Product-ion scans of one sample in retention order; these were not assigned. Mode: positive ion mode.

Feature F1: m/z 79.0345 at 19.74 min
- large (>30%): 61.0109 63.9979
- small (<10%): 62.0187

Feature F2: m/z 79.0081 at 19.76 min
- large (>30%): 61.0109 63.9979
- small (<10%): 62.0187

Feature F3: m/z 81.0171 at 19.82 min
- large (>30%): 65.9937 81.0172
- medium (10-30%): 63.0067
- small (<10%): 64.0145

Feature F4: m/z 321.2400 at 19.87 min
- large (>30%): 321.2391
- small (<10%): 62.9818 81.0698 83.0856 97.1012 109.1013 121.1012 123.1167 135.1168 195.0621

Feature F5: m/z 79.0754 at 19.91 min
- large (>30%): 61.0109 63.9979
- small (<10%): 62.0187

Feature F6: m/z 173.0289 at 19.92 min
- large (>30%): 159.0135
- medium (10-30%): 144.9978 173.0293
- small (<10%): 116.9665 130.9821 156.9979

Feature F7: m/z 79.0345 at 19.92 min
- large (>30%): 61.0109 63.9979
- small (<10%): 62.0187

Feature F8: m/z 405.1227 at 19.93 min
- large (>30%): 405.1235
- medium (10-30%): 62.9820 90.9770 107.0856
- small (<10%): 162.1446 162.1532 165.8101 270.7070 315.3136 347.7655

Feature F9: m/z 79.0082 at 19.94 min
- large (>30%): 61.0109 63.9979
- small (<10%): 62.0187

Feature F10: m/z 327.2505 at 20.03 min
- large (>30%): 327.2510
- small (<10%): 57.0702 89.0600 109.1013 194.0300 233.0368

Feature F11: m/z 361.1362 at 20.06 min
- large (>30%): 293.1492
- medium (10-30%): 129.0185
- small (<10%): 62.9820 185.0810

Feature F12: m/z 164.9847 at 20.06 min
- large (>30%): 119.0192 133.0349
- medium (10-30%): 101.0086 137.0298
- small (<10%): 86.9929 104.9637 105.0036 151.0455

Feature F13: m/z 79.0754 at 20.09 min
- large (>30%): 61.0109 63.9979
- small (<10%): 62.0187

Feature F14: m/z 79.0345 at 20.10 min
- large (>30%): 61.0109 63.9979
- small (<10%): 62.0187

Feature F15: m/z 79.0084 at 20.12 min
- large (>30%): 61.0109 63.9979
- small (<10%): 62.0187

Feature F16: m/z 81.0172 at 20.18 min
- large (>30%): 65.9938 81.0172
- medium (10-30%): 63.0067
- small (<10%): 64.0145

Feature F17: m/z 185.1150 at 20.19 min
- large (>30%): 185.1152
- medium (10-30%): 139.0423
- small (<10%): 101.9110 129.0183 152.8289 155.1232 157.1017 170.1096

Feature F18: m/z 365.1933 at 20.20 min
- large (>30%): 365.1910
- medium (10-30%): 203.0528 309.1303
- small (<10%): 62.9820 99.0054 126.0527 208.9154 208.9256 259.1399 307.2725

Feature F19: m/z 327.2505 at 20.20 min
- large (>30%): 327.2509
- small (<10%): 62.9820 89.0599 147.1170 309.2203

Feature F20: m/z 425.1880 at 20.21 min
- large (>30%): 281.1363 357.1475 365.1939 425.1878
- medium (10-30%): 309.1313
- small (<10%): 207.0632 327.1418 369.1521 383.2043

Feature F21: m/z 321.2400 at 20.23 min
- large (>30%): 321.2406
- small (<10%): 57.0702 69.0701 81.0700 83.0857 85.1012 95.0859 97.1014 109.1015 303.3057

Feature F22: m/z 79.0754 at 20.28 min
- large (>30%): 61.0109 63.9979
- small (<10%): 62.0187

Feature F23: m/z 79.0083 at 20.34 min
- large (>30%): 61.0109 63.9979
- small (<10%): 62.0187

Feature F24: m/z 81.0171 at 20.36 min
- large (>30%): 65.9938 81.0172
- medium (10-30%): 63.0067
- small (<10%): 64.0145

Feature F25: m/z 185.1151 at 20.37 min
- large (>30%): 185.1156
- medium (10-30%): 139.0424
- small (<10%): 117.9817 129.0184 143.0860 151.8369 157.1020

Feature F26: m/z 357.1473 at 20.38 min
- large (>30%): 357.1478
- medium (10-30%): 321.2406
- small (<10%): 135.8449 146.9051 157.8023 169.0688 191.0910 280.9402 325.2144 347.8643

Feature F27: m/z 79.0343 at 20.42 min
- large (>30%): 61.0109 63.9979
- small (<10%): 62.0187

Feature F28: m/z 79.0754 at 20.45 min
- large (>30%): 61.0109 63.9979
- small (<10%): 62.0187

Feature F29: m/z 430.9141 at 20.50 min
- large (>30%): 90.9769 158.9644 295.1648
- small (<10%): 226.9518

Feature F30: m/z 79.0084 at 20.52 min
- large (>30%): 61.0109 63.9979
- small (<10%): 62.0187

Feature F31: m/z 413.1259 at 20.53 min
- large (>30%): 413.1264
- medium (10-30%): 189.0164 301.1416
- small (<10%): 69.0701 72.9536 107.0859 171.0059 231.8272 345.2387 405.8757

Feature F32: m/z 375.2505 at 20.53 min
- large (>30%): 343.2249 375.2554
- small (<10%): 162.9825 243.8087 341.3790

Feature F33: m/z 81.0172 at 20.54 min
- large (>30%): 65.9938 81.0173
- medium (10-30%): 63.0067
- small (<10%): 64.0145

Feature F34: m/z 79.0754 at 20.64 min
- large (>30%): 61.0109 63.9979
- small (<10%): 62.0187

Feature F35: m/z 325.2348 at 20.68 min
- large (>30%): 325.2351
- medium (10-30%): 142.9388 207.2591
- small (<10%): 86.0965 91.8642 175.0991 180.1545 200.1853 290.7843 304.7250

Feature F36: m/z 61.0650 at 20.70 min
- large (>30%): 61.0651
- medium (10-30%): 61.0110
- small (<10%): 61.0400 61.0873

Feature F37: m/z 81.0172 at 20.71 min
- large (>30%): 65.9938 81.0172
- medium (10-30%): 63.0067
- small (<10%): 64.0145 64.9859

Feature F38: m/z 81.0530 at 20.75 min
- large (>30%): 65.9937 81.0530
- medium (10-30%): 63.0067
- small (<10%): 64.0145

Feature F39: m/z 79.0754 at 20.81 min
- large (>30%): 61.0109 63.9979
- small (<10%): 62.0187

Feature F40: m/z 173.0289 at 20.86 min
- large (>30%): 159.0134
- medium (10-30%): 144.9978 173.0292
- small (<10%): 116.9664 130.9820 156.9978

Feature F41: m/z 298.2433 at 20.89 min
- large (>30%): 298.2438
- small (<10%): 60.0012 71.0597 191.0807 250.1182 261.9986

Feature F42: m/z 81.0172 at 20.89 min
- large (>30%): 65.9938 81.0172
- medium (10-30%): 63.0067
- small (<10%): 64.0145 79.0544

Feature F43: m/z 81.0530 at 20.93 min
- large (>30%): 65.9937 81.0530
- medium (10-30%): 63.0067
- small (<10%): 64.0145

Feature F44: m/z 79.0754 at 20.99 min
- large (>30%): 61.0109 63.9979
- small (<10%): 62.0187

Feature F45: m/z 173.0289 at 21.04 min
- large (>30%): 159.0134
- medium (10-30%): 173.0291
- small (<10%): 116.9664 130.9821 144.9978 156.9978

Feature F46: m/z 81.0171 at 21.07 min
- large (>30%): 65.9937 81.0172
- medium (10-30%): 63.0067
- small (<10%): 64.0145

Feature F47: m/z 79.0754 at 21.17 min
- large (>30%): 61.0109 63.9979
- small (<10%): 62.0187

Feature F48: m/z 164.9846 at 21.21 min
- large (>30%): 119.0192 133.0348
- medium (10-30%): 101.0086 105.0035 137.0298
- small (<10%): 86.9929 151.0455

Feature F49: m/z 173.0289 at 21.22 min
- large (>30%): 159.0134
- medium (10-30%): 173.0291
- small (<10%): 130.9821 144.9977 156.9977

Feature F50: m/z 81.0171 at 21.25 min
- large (>30%): 65.9937 81.0172
- medium (10-30%): 63.0067
- small (<10%): 64.0145

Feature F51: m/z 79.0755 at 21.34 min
- large (>30%): 61.0109 63.9979
- small (<10%): 62.0187

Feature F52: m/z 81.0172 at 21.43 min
- large (>30%): 65.9938 81.0173
- medium (10-30%): 63.0067
- small (<10%): 64.0145 64.9859

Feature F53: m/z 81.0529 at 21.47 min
- large (>30%): 65.9938 81.0530
- medium (10-30%): 63.0067
- small (<10%): 64.0145 79.0544

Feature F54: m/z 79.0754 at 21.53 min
- large (>30%): 61.0109 63.9979
- small (<10%): 62.0187

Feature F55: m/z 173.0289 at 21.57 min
- large (>30%): 159.0135
- medium (10-30%): 144.9978 173.0292
- small (<10%): 116.9664 130.9821 156.9977

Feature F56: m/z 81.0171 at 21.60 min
- large (>30%): 65.9938 81.0173
- medium (10-30%): 63.0067
- small (<10%): 64.0145

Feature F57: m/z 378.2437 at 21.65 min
- large (>30%): 81.9724 319.2613 378.2441
- small (<10%): 84.9032 127.8969 144.8407 193.9008 242.7927 364.1600

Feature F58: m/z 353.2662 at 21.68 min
- large (>30%): 353.2667
- medium (10-30%): 90.9768 308.2959
- small (<10%): 64.0490 72.9987 75.8896 80.9480 187.8240 211.1409 262.8431

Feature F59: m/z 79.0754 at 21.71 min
- large (>30%): 61.0109 63.9979
- small (<10%): 62.0187

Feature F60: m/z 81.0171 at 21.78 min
- large (>30%): 65.9938 81.0172
- medium (10-30%): 63.0067
- small (<10%): 64.0145

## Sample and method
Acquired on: Q Exactive HF
Study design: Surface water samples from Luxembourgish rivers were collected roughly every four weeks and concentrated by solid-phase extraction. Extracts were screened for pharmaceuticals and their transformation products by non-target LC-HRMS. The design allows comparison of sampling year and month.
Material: river surface water
Setting: river, Luxembourg monitoring
Extract: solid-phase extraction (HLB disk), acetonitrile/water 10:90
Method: LC-HRMS Q Exactive HF, positive mode
Title: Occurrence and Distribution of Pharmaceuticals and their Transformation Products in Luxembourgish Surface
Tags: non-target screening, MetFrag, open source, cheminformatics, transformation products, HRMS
